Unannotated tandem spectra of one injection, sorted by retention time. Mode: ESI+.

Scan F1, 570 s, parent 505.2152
130.047 : 20; 136.075 : 184; 137.077 : 33; 146.070 : 29; 164.111 : 23; 167.080 : 38; 188.074 : 32; 197.134 : 31; 209.069 : 33; 213.097 : 25; 219.080 : 31; 227.082 : 32; 229.138 : 21; 231.099 : 999; 232.103 : 182; 233.117 : 28; 247.109 : 237; 248.119 : 23; 260.096 : 23; 275.058 : 21; 292.135 : 26; 313.122 : 43; 314.139 : 30; 329.141 : 22; 444.329 : 25; 444.367 : 32

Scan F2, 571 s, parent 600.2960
102.053 : 116; 116.071 : 80; 120.078 : 101; 150.060 : 97; 166.086 : 127; 169.133 : 71; 181.097 : 199; 182.078 : 155; 183.148 : 65; 197.127 : 382; 209.091 : 363; 215.133 : 118; 217.133 : 89; 229.152 : 73; 245.124 : 66; 263.141 : 140; 288.090 : 63; 295.163 : 999; 296.164 : 127; 300.122 : 104; 311.142 : 65; 313.127 : 98; 325.137 : 373; 325.196 : 671; 326.140 : 156; 326.168 : 93; 326.207 : 125; 327.211 : 177; 331.124 : 204; 338.137 : 393; 339.162 : 85; 340.136 : 74; 354.250 : 68; 392.187 : 70; 410.169 : 71; 423.225 : 213

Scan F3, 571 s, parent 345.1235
109.064 : 45; 136.060 : 69; 182.054 : 58; 183.055 : 123; 208.067 : 59; 209.073 : 60; 211.052 : 56; 213.068 : 153; 221.078 : 60; 223.082 : 69; 225.066 : 122; 227.087 : 116; 229.063 : 85; 233.071 : 68; 234.078 : 49; 235.086 : 150; 237.067 : 140; 238.075 : 69; 239.084 : 72; 241.092 : 70; 251.081 : 318; 255.080 : 159; 263.082 : 244; 264.088 : 50; 265.060 : 90; 279.076 : 48; 281.091 : 430; 282.098 : 96; 283.074 : 84; 291.076 : 388; 299.102 : 776; 300.106 : 88; 309.089 : 999; 310.093 : 232; 327.097 : 980; 328.100 : 146

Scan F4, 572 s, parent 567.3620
182.078 : 119; 196.094 : 69; 295.162 : 999; 296.165 : 145

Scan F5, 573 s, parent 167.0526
95.036 : 28; 96.087 : 39; 104.013 : 498; 104.059 : 23; 107.057 : 35; 111.076 : 30; 111.873 : 25; 112.036 : 24; 120.080 : 28; 121.038 : 92; 122.022 : 329; 122.046 : 42; 123.065 : 40; 133.011 : 25; 137.107 : 48; 140.035 : 999; 140.065 : 27; 141.034 : 151; 149.039 : 26; 151.021 : 121; 167.056 : 47

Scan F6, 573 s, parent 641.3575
120.081 : 162; 181.060 : 90; 181.097 : 84; 183.149 : 659; 185.165 : 409; 186.170 : 82; 187.103 : 85; 201.124 : 189; 202.127 : 106; 211.146 : 158; 213.158 : 295; 229.118 : 269; 229.154 : 88; 245.131 : 108; 266.150 : 421; 284.158 : 87; 286.177 : 280; 287.103 : 184; 295.162 : 148; 312.156 : 999; 313.159 : 153; 330.168 : 162; 330.218 : 128; 337.170 : 100; 340.144 : 77; 356.160 : 72; 367.209 : 535; 368.138 : 84; 368.207 : 135; 369.228 : 226; 378.193 : 129; 410.135 : 74; 425.224 : 122; 428.142 : 231; 429.238 : 146; 542.324 : 153

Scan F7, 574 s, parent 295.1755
97.099 : 65; 107.085 : 69; 115.053 : 71; 116.100 : 73; 119.072 : 71; 134.032 : 70; 138.100 : 65; 140.042 : 65; 140.067 : 132; 151.074 : 66; 154.086 : 84; 157.017 : 70; 157.100 : 73; 162.142 : 74; 181.102 : 68; 182.077 : 245; 187.114 : 104; 188.071 : 77; 196.096 : 999; 200.859 : 84; 203.148 : 69; 206.091 : 62; 206.981 : 65; 215.178 : 71; 221.161 : 73; 231.046 : 61; 231.143 : 94; 235.063 : 74; 236.169 : 79; 257.083 : 66; 258.131 : 71; 259.179 : 118; 267.048 : 98; 268.058 : 70; 271.087 : 65; 277.192 : 165

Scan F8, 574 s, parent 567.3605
140.069 : 24; 166.087 : 26; 182.079 : 42; 196.095 : 153; 263.139 : 233; 295.163 : 999; 296.167 : 144; 297.170 : 24; 360.192 : 200; 378.200 : 27

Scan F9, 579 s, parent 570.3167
120.081 : 61; 126.055 : 82; 166.089 : 68; 167.119 : 62; 169.137 : 47; 174.063 : 50; 183.116 : 56; 188.075 : 63; 195.111 : 59; 196.094 : 102; 197.099 : 77; 209.189 : 51; 217.127 : 48; 225.124 : 95; 244.128 : 57; 249.054 : 50; 263.139 : 959; 264.144 : 132; 267.062 : 54; 281.172 : 224; 282.178 : 67; 295.164 : 177; 308.124 : 44; 308.153 : 42; 309.133 : 49; 309.164 : 55; 310.179 : 102; 313.135 : 123; 314.125 : 53; 316.124 : 64; 331.119 : 55; 360.193 : 999; 361.191 : 142; 362.199 : 59; 380.145 : 273; 568.338 : 46

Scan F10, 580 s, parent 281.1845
107.080 : 255; 118.981 : 323; 119.082 : 277; 120.080 : 999; 121.089 : 523; 122.081 : 221; 143.087 : 207; 144.043 : 397; 146.052 : 253; 161.083 : 217; 161.104 : 523; 164.111 : 286; 166.094 : 219; 167.079 : 197; 179.050 : 349; 179.091 : 243; 187.067 : 219; 187.092 : 205; 188.029 : 224; 191.162 : 197; 192.105 : 332; 197.071 : 407; 205.130 : 253; 207.032 : 207; 210.111 : 258; 216.046 : 200; 229.032 : 214; 231.086 : 221; 237.126 : 277; 238.149 : 202; 248.088 : 298; 263.146 : 301; 264.128 : 205; 265.135 : 443; 274.108 : 212; 277.164 : 219

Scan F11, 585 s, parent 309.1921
105.073 : 22; 108.080 : 21; 120.083 : 45; 128.108 : 33; 131.088 : 25; 137.074 : 20; 139.049 : 24; 142.046 : 21; 154.088 : 54; 155.094 : 23; 155.137 : 21; 165.052 : 23; 166.044 : 34; 177.096 : 32; 177.140 : 21; 195.118 : 23; 196.094 : 999; 197.099 : 111; 198.104 : 26; 209.045 : 22; 214.108 : 37; 218.158 : 22; 235.177 : 20; 245.093 : 29; 264.227 : 20; 293.232 : 21

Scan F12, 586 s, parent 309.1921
99.049 : 62; 108.960 : 65; 116.068 : 59; 120.086 : 195; 120.995 : 56; 124.995 : 61; 130.070 : 99; 132.048 : 85; 134.974 : 67; 135.122 : 75; 144.046 : 59; 149.059 : 80; 154.088 : 59; 165.128 : 88; 166.000 : 72; 170.083 : 65; 171.041 : 56; 177.062 : 67; 177.099 : 81; 177.167 : 55; 184.062 : 61; 190.091 : 63; 192.990 : 61; 195.117 : 68; 196.094 : 999; 197.099 : 80; 206.056 : 79; 212.104 : 99; 219.100 : 58; 219.863 : 58; 225.029 : 59; 257.086 : 76; 262.122 : 71; 263.175 : 61; 265.102 : 59; 290.170 : 85

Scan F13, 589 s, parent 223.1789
101.060 : 304; 104.058 : 220; 107.087 : 310; 108.086 : 310; 115.057 : 279; 118.065 : 540; 119.082 : 487; 120.085 : 285; 121.102 : 326; 125.094 : 444; 128.061 : 236; 130.063 : 233; 132.082 : 406; 134.105 : 273; 135.080 : 999; 137.092 : 403; 146.061 : 338; 151.022 : 214; 152.117 : 295; 159.087 : 251; 162.084 : 267; 170.059 : 217; 171.003 : 267; 178.966 : 230; 187.146 : 239; 189.071 : 254; 190.111 : 298; 191.005 : 320; 193.014 : 357; 193.150 : 258; 205.149 : 279; 207.029 : 655; 208.033 : 316; 209.014 : 776; 213.028 : 254; 214.994 : 233

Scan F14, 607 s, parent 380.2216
96.089 : 104; 107.088 : 144; 109.107 : 113; 130.063 : 123; 131.076 : 111; 139.007 : 132; 146.091 : 113; 175.110 : 144; 183.109 : 103; 193.142 : 105; 207.111 : 170; 208.093 : 142; 211.104 : 108; 216.089 : 101; 250.025 : 110; 256.100 : 132; 264.119 : 109; 264.170 : 110; 275.157 : 906; 276.159 : 119; 289.167 : 218; 291.187 : 140; 292.186 : 114; 293.174 : 760; 299.207 : 107; 307.188 : 113; 318.209 : 775; 319.203 : 155; 329.251 : 161; 345.247 : 140; 360.209 : 337; 362.191 : 999; 363.201 : 151; 364.205 : 306; 378.238 : 408; 378.278 : 212

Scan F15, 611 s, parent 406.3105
95.057 : 151; 102.059 : 179; 110.023 : 153; 111.061 : 134; 118.029 : 139; 145.053 : 141; 151.110 : 146; 153.072 : 126; 156.079 : 133; 158.115 : 134; 170.061 : 148; 171.014 : 410; 188.047 : 176; 202.128 : 126; 215.016 : 911; 221.101 : 175; 222.138 : 169; 224.122 : 141; 226.039 : 160; 231.115 : 160; 242.278 : 134; 244.115 : 130; 249.118 : 140; 253.144 : 133; 265.190 : 125; 268.201 : 160; 273.054 : 144; 283.272 : 137; 308.107 : 134; 308.130 : 127; 312.233 : 127; 346.236 : 288; 362.214 : 125; 390.191 : 155; 390.260 : 141; 404.281 : 999

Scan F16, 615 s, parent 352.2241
95.087 : 178; 97.048 : 123; 105.073 : 127; 107.088 : 193; 110.099 : 192; 120.080 : 183; 136.033 : 167; 144.036 : 148; 147.082 : 129; 151.079 : 228; 158.066 : 140; 160.122 : 136; 165.137 : 151; 173.127 : 143; 177.083 : 122; 178.141 : 155; 180.102 : 192; 188.070 : 134; 195.153 : 127; 219.104 : 122; 221.111 : 137; 250.055 : 151; 251.127 : 150; 251.153 : 129; 262.137 : 122; 262.178 : 322; 263.115 : 145; 263.162 : 686; 264.165 : 206; 279.195 : 162; 281.169 : 999; 295.167 : 147; 306.143 : 179; 319.198 : 123; 333.144 : 189; 333.259 : 164

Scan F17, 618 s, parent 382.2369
95.086 : 63; 107.085 : 65; 109.105 : 67; 128.034 : 86; 133.099 : 72; 135.120 : 110; 142.047 : 67; 151.112 : 68; 156.028 : 145; 173.130 : 106; 193.133 : 64; 209.124 : 65; 219.103 : 84; 247.108 : 69; 263.166 : 161; 275.159 : 61; 277.176 : 92; 279.188 : 162; 281.174 : 128; 283.194 : 67; 287.213 : 142; 290.214 : 64; 291.194 : 124; 293.180 : 88; 305.222 : 122; 309.207 : 382; 319.265 : 72; 320.223 : 361; 322.241 : 106; 323.192 : 66; 331.267 : 86; 364.210 : 171; 365.215 : 93; 366.223 : 163; 380.144 : 243; 380.240 : 999

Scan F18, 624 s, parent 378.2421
95.087 : 37; 102.053 : 38; 103.040 : 38; 106.048 : 48; 108.052 : 37; 109.099 : 30; 135.121 : 30; 136.081 : 38; 138.093 : 38; 140.068 : 31; 145.098 : 32; 165.092 : 29; 169.056 : 30; 178.123 : 31; 180.090 : 36; 185.095 : 54; 190.096 : 31; 199.054 : 31; 207.050 : 31; 217.204 : 49; 233.112 : 36; 274.130 : 34; 277.235 : 30; 288.194 : 87; 289.174 : 175; 291.170 : 35; 295.200 : 29; 306.201 : 44; 307.187 : 999; 308.185 : 98; 309.216 : 34; 331.119 : 54; 332.218 : 47; 334.273 : 32; 340.246 : 43; 358.253 : 37

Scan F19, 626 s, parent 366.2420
107.083 : 333; 117.068 : 247; 121.067 : 237; 123.112 : 259; 136.099 : 259; 136.999 : 291; 141.078 : 228; 146.051 : 279; 149.097 : 389; 152.067 : 269; 153.040 : 502; 154.123 : 230; 160.091 : 232; 163.125 : 443; 172.071 : 433; 174.056 : 259; 190.186 : 252; 202.043 : 237; 203.077 : 279; 225.174 : 250; 229.084 : 213; 230.115 : 240; 243.214 : 223; 246.101 : 220; 264.192 : 372; 268.125 : 421; 276.190 : 705; 277.166 : 894; 291.107 : 242; 295.186 : 999; 296.183 : 223; 301.118 : 299; 302.241 : 228; 303.065 : 259; 322.316 : 262; 364.201 : 668

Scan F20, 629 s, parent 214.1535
95.077 : 97; 97.052 : 102; 97.085 : 63; 100.075 : 343; 105.070 : 67; 108.078 : 58; 110.061 : 67; 110.099 : 124; 112.065 : 80; 120.077 : 91; 121.075 : 82; 124.100 : 86; 126.128 : 590; 127.132 : 148; 128.048 : 70; 134.924 : 56; 135.114 : 96; 142.052 : 129; 150.126 : 561; 154.124 : 65; 168.139 : 999; 169.010 : 59; 169.065 : 88; 169.094 : 89; 169.145 : 136; 170.100 : 67; 172.027 : 63; 172.135 : 319; 173.129 : 63; 175.119 : 79; 187.119 : 111; 188.110 : 80; 189.106 : 62; 196.070 : 71; 201.017 : 67; 212.143 : 56

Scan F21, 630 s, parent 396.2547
105.029 : 61; 117.075 : 62; 124.035 : 112; 142.042 : 148; 175.132 : 85; 189.126 : 65; 277.174 : 211; 280.194 : 62; 288.197 : 98; 289.178 : 333; 290.172 : 136; 291.193 : 108; 295.194 : 221; 297.193 : 107; 305.201 : 74; 305.235 : 72; 307.182 : 251; 308.190 : 74; 309.205 : 108; 322.209 : 69; 323.220 : 138; 332.221 : 174; 334.180 : 78; 334.233 : 687; 335.230 : 247; 336.235 : 77; 350.142 : 63; 350.213 : 90; 352.203 : 144; 361.238 : 66; 366.224 : 85; 376.207 : 502; 377.213 : 76; 378.224 : 567; 379.231 : 137; 394.217 : 999

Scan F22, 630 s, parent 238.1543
95.089 : 50; 99.967 : 43; 105.073 : 41; 107.053 : 44; 108.081 : 125; 109.064 : 108; 118.009 : 43; 119.091 : 73; 120.078 : 56; 121.091 : 68; 122.078 : 49; 134.100 : 55; 135.101 : 52; 136.112 : 240; 137.090 : 73; 146.063 : 45; 148.075 : 170; 149.085 : 40; 150.090 : 96; 150.125 : 104; 159.067 : 51; 159.120 : 40; 160.115 : 62; 162.092 : 81; 171.029 : 47; 174.054 : 61; 178.120 : 999; 178.152 : 61; 179.126 : 282; 183.132 : 44; 185.049 : 58; 191.038 : 40; 191.121 : 49; 205.997 : 43; 220.010 : 52; 236.032 : 55

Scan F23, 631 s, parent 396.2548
120.055 : 43; 131.087 : 43; 142.047 : 89; 146.027 : 46; 153.098 : 47; 176.117 : 43; 188.084 : 40; 221.006 : 44; 256.135 : 42; 263.179 : 43; 276.188 : 51; 277.175 : 210; 289.178 : 436; 290.186 : 47; 291.201 : 42; 292.199 : 79; 293.209 : 46; 295.188 : 141; 296.193 : 62; 297.211 : 57; 307.187 : 256; 308.182 : 95; 323.224 : 47; 327.231 : 46; 332.216 : 175; 334.234 : 571; 334.326 : 43; 335.238 : 103; 350.251 : 43; 352.071 : 45; 352.156 : 46; 376.203 : 169; 377.214 : 40; 378.221 : 362; 379.222 : 122; 394.222 : 999

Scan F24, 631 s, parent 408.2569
130.048 : 44; 142.045 : 54; 143.085 : 45; 153.003 : 76; 155.021 : 54; 167.074 : 45; 171.015 : 99; 172.014 : 70; 174.971 : 46; 203.081 : 47; 207.140 : 46; 209.095 : 49; 215.013 : 140; 222.130 : 76; 245.159 : 46; 249.100 : 67; 250.164 : 67; 277.078 : 64; 289.173 : 374; 290.190 : 73; 305.213 : 44; 307.186 : 844; 308.197 : 62; 309.207 : 62; 346.237 : 999; 347.239 : 229; 348.251 : 67; 348.363 : 48; 362.168 : 43; 362.226 : 83; 364.204 : 166; 365.213 : 46; 390.225 : 490; 391.231 : 79; 392.241 : 124; 406.292 : 617

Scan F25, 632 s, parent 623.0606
125.993 : 39; 204.973 : 37; 247.932 : 40; 269.936 : 48; 289.942 : 78; 290.927 : 52; 292.925 : 35; 309.951 : 48; 322.197 : 44; 329.956 : 42; 331.955 : 88; 333.946 : 45; 349.965 : 40; 351.958 : 75; 352.949 : 36; 353.957 : 60; 373.969 : 39; 391.976 : 45; 393.971 : 262; 395.968 : 56; 413.977 : 162; 415.973 : 160; 455.989 : 193; 457.981 : 63; 475.991 : 278; 477.989 : 416; 478.981 : 64; 540.005 : 999; 541.005 : 90; 558.015 : 336

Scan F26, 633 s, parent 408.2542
120.066 : 117; 128.033 : 104; 142.044 : 78; 155.019 : 91; 167.078 : 62; 171.015 : 248; 174.976 : 81; 197.091 : 83; 211.093 : 65; 215.019 : 539; 216.016 : 123; 223.060 : 67; 225.045 : 80; 247.133 : 64; 249.095 : 61; 260.066 : 62; 287.222 : 68; 288.192 : 78; 289.178 : 445; 290.179 : 109; 299.052 : 65; 303.190 : 76; 305.208 : 129; 307.190 : 636; 308.194 : 182; 309.206 : 75; 323.223 : 94; 346.233 : 859; 348.255 : 89; 362.245 : 76; 364.211 : 83; 390.220 : 183; 391.229 : 111; 392.239 : 290; 405.284 : 61; 406.291 : 999

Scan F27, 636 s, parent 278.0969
105.032 : 100; 105.070 : 61; 107.076 : 53; 117.069 : 79; 120.082 : 387; 121.028 : 65; 123.010 : 82; 124.086 : 52; 136.999 : 62; 137.057 : 49; 149.006 : 999; 149.063 : 54; 150.997 : 89; 153.044 : 52; 155.101 : 53; 166.083 : 81; 177.002 : 315; 179.085 : 62; 185.100 : 96; 186.038 : 49; 204.143 : 87; 216.051 : 50; 216.990 : 104; 217.021 : 103; 218.027 : 260; 219.024 : 51; 219.055 : 62; 233.140 : 61; 234.117 : 66; 243.084 : 60; 258.119 : 53; 259.073 : 54; 259.134 : 69; 260.072 : 337; 261.084 : 58; 262.065 : 69

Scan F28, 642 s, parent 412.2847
105.070 : 159; 119.090 : 173; 128.027 : 139; 135.080 : 182; 142.091 : 151; 145.053 : 140; 160.138 : 165; 174.978 : 425; 175.162 : 156; 176.986 : 139; 178.093 : 142; 183.055 : 139; 205.038 : 140; 226.081 : 254; 232.059 : 134; 234.118 : 148; 235.102 : 152; 253.154 : 257; 258.099 : 156; 259.219 : 140; 282.111 : 149; 294.173 : 230; 305.203 : 247; 311.228 : 526; 323.222 : 268; 324.116 : 143; 330.262 : 134; 347.243 : 166; 348.260 : 257; 350.265 : 999; 351.270 : 235; 374.987 : 149; 394.254 : 997; 396.282 : 230; 397.243 : 145; 410.272 : 680

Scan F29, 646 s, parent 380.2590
106.066 : 248; 112.015 : 303; 120.046 : 237; 126.087 : 310; 130.031 : 269; 133.083 : 222; 145.098 : 438; 147.063 : 287; 148.074 : 271; 161.133 : 269; 166.080 : 237; 168.096 : 219; 178.135 : 245; 187.118 : 290; 192.062 : 269; 200.092 : 266; 201.030 : 290; 201.981 : 290; 210.073 : 232; 222.112 : 308; 234.111 : 243; 260.159 : 240; 280.171 : 274; 290.208 : 624; 291.165 : 790; 293.110 : 224; 308.223 : 266; 309.201 : 999; 322.208 : 271; 335.361 : 303; 336.176 : 386; 336.231 : 443; 339.266 : 271; 346.240 : 224; 350.212 : 329; 362.280 : 266

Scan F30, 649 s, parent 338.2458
96.076 : 50; 109.070 : 47; 109.102 : 46; 135.117 : 44; 149.096 : 47; 164.064 : 47; 168.102 : 47; 173.113 : 46; 179.068 : 50; 180.104 : 57; 185.049 : 39; 203.145 : 47; 208.082 : 38; 213.034 : 42; 215.090 : 52; 221.152 : 54; 222.132 : 42; 226.112 : 45; 229.004 : 41; 232.137 : 55; 237.146 : 48; 237.186 : 52; 246.181 : 123; 247.172 : 125; 248.170 : 43; 257.164 : 43; 265.178 : 282; 266.179 : 166; 267.315 : 44; 274.104 : 52; 276.207 : 56; 277.194 : 74; 292.237 : 40; 294.120 : 43; 295.198 : 40; 336.213 : 999

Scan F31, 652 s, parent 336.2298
105.067 : 110; 112.032 : 203; 120.065 : 91; 120.084 : 89; 133.102 : 102; 137.070 : 99; 144.082 : 141; 147.041 : 85; 150.097 : 79; 151.080 : 80; 167.098 : 91; 173.111 : 92; 179.105 : 92; 185.133 : 97; 190.992 : 82; 213.160 : 82; 228.997 : 123; 229.021 : 79; 235.125 : 96; 235.163 : 200; 238.126 : 88; 246.186 : 477; 247.164 : 271; 247.193 : 139; 248.198 : 159; 248.878 : 88; 253.065 : 88; 263.170 : 83; 265.178 : 999; 266.183 : 102; 267.202 : 82; 275.186 : 82; 279.214 : 91; 284.130 : 118; 289.108 : 95; 316.272 : 97

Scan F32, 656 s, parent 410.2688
124.029 : 71; 139.008 : 62; 142.047 : 214; 152.031 : 100; 155.021 : 123; 166.084 : 60; 170.042 : 67; 174.010 : 60; 174.972 : 146; 192.985 : 69; 193.126 : 81; 212.073 : 56; 212.110 : 67; 213.158 : 60; 225.072 : 68; 232.150 : 62; 233.165 : 62; 244.083 : 57; 248.123 : 65; 259.151 : 60; 277.072 : 73; 279.130 : 71; 289.202 : 73; 291.195 : 143; 300.212 : 64; 309.202 : 330; 318.243 : 63; 325.223 : 61; 348.091 : 60; 348.249 : 999; 363.257 : 106; 364.174 : 65; 392.248 : 337; 394.250 : 75; 408.255 : 104; 408.296 : 116

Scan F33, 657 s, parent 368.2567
95.017 : 48; 97.023 : 34; 127.044 : 36; 128.032 : 53; 137.887 : 43; 142.047 : 470; 149.099 : 45; 167.124 : 33; 181.149 : 37; 186.044 : 36; 209.011 : 40; 209.152 : 47; 227.038 : 34; 228.018 : 37; 246.190 : 34; 247.171 : 91; 247.213 : 58; 265.179 : 240; 267.190 : 46; 268.199 : 40; 273.219 : 41; 287.127 : 33; 293.130 : 34; 296.181 : 34; 304.224 : 463; 305.226 : 121; 306.239 : 319; 307.248 : 85; 310.214 : 48; 323.219 : 36; 324.116 : 34; 324.238 : 38; 348.219 : 205; 349.210 : 48; 350.231 : 241; 366.225 : 999

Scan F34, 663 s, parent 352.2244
95.088 : 69; 111.018 : 52; 112.035 : 49; 112.067 : 55; 119.055 : 47; 123.089 : 55; 128.032 : 525; 133.102 : 54; 144.053 : 65; 158.973 : 50; 173.136 : 57; 186.117 : 53; 194.133 : 60; 197.075 : 49; 237.222 : 50; 247.170 : 522; 247.220 : 89; 248.161 : 115; 248.229 : 48; 249.184 : 64; 260.204 : 92; 264.195 : 52; 265.179 : 302; 266.187 : 61; 275.211 : 152; 276.217 : 128; 279.189 : 118; 290.213 : 266; 301.222 : 64; 308.130 : 57; 315.276 : 53; 322.208 : 60; 334.200 : 999; 335.197 : 251; 336.212 : 152; 350.232 : 476

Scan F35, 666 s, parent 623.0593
245.934 : 48; 247.935 : 42; 269.936 : 51; 285.951 : 40; 289.942 : 58; 291.935 : 42; 292.925 : 65; 331.955 : 113; 333.951 : 55; 351.958 : 116; 366.225 : 70; 373.962 : 52; 393.974 : 249; 395.963 : 58; 413.975 : 103; 415.975 : 145; 455.986 : 204; 457.985 : 47; 475.995 : 226; 477.991 : 310; 478.997 : 49; 540.008 : 999; 541.009 : 130; 558.017 : 296

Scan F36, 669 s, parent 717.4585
197.081 : 30; 223.070 : 35; 278.119 : 31; 299.164 : 34; 324.147 : 53; 326.143 : 52; 342.149 : 44; 344.186 : 317; 344.241 : 43; 345.185 : 92; 352.210 : 74; 354.215 : 50; 355.257 : 31; 356.135 : 56; 357.139 : 43; 358.135 : 31; 358.165 : 30; 360.146 : 36; 366.223 : 196; 374.189 : 794; 375.192 : 191; 376.157 : 43; 376.195 : 42; 378.226 : 146; 385.215 : 30; 386.140 : 32; 386.220 : 35; 388.206 : 999; 389.211 : 192; 390.161 : 118; 390.225 : 78; 390.286 : 41; 391.164 : 33; 392.236 : 41; 505.160 : 36; 714.525 : 34

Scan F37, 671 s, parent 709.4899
128.031 : 28; 251.141 : 24; 265.177 : 30; 334.198 : 77; 350.231 : 64; 352.209 : 999; 353.212 : 139; 354.224 : 27; 362.231 : 24; 364.251 : 32; 366.223 : 258; 367.228 : 34; 368.183 : 34; 368.237 : 34; 374.191 : 35; 375.190 : 23; 376.211 : 42; 378.225 : 107; 380.238 : 27; 381.161 : 28; 382.256 : 178; 383.259 : 53

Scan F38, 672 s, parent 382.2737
95.088 : 88; 98.058 : 76; 107.091 : 75; 109.071 : 79; 122.085 : 68; 124.038 : 67; 142.045 : 347; 177.135 : 120; 180.101 : 84; 184.066 : 62; 225.157 : 71; 234.111 : 70; 239.187 : 75; 247.220 : 67; 248.208 : 64; 251.137 : 99; 252.107 : 71; 259.132 : 73; 275.210 : 400; 276.217 : 168; 279.172 : 85; 281.203 : 80; 282.081 : 62; 282.220 : 123; 291.166 : 277; 320.259 : 131; 321.251 : 93; 325.074 : 66; 335.157 : 97; 336.165 : 64; 336.230 : 226; 345.225 : 74; 348.268 : 64; 364.247 : 999; 365.248 : 258; 380.268 : 82

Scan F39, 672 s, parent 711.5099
247.166 : 25; 334.197 : 52; 350.231 : 62; 352.209 : 999; 353.212 : 173; 354.225 : 92; 364.244 : 48; 366.225 : 52; 382.257 : 348; 383.258 : 61

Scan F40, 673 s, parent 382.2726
95.047 : 41; 95.088 : 43; 98.020 : 31; 106.046 : 48; 121.011 : 29; 123.081 : 30; 135.096 : 29; 142.047 : 382; 149.111 : 54; 180.105 : 43; 234.117 : 44; 247.215 : 56; 249.230 : 37; 251.131 : 42; 264.125 : 31; 268.131 : 33; 275.212 : 581; 276.217 : 114; 279.170 : 34; 280.129 : 29; 281.210 : 63; 285.136 : 30; 291.170 : 57; 292.167 : 31; 320.256 : 296; 321.255 : 34; 335.157 : 38; 336.231 : 78; 337.231 : 33; 346.233 : 67; 347.237 : 42; 364.246 : 999; 365.250 : 218; 366.271 : 38; 380.249 : 55; 380.271 : 62

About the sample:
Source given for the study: Colostethus panamansis
Instrument: maXis
Study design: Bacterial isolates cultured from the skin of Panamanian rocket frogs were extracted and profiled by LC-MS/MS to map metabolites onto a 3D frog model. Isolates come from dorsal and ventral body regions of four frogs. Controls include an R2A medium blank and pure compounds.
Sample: extract: ethyl acetate; medium: R2A broth; setting: ventral skin
Project: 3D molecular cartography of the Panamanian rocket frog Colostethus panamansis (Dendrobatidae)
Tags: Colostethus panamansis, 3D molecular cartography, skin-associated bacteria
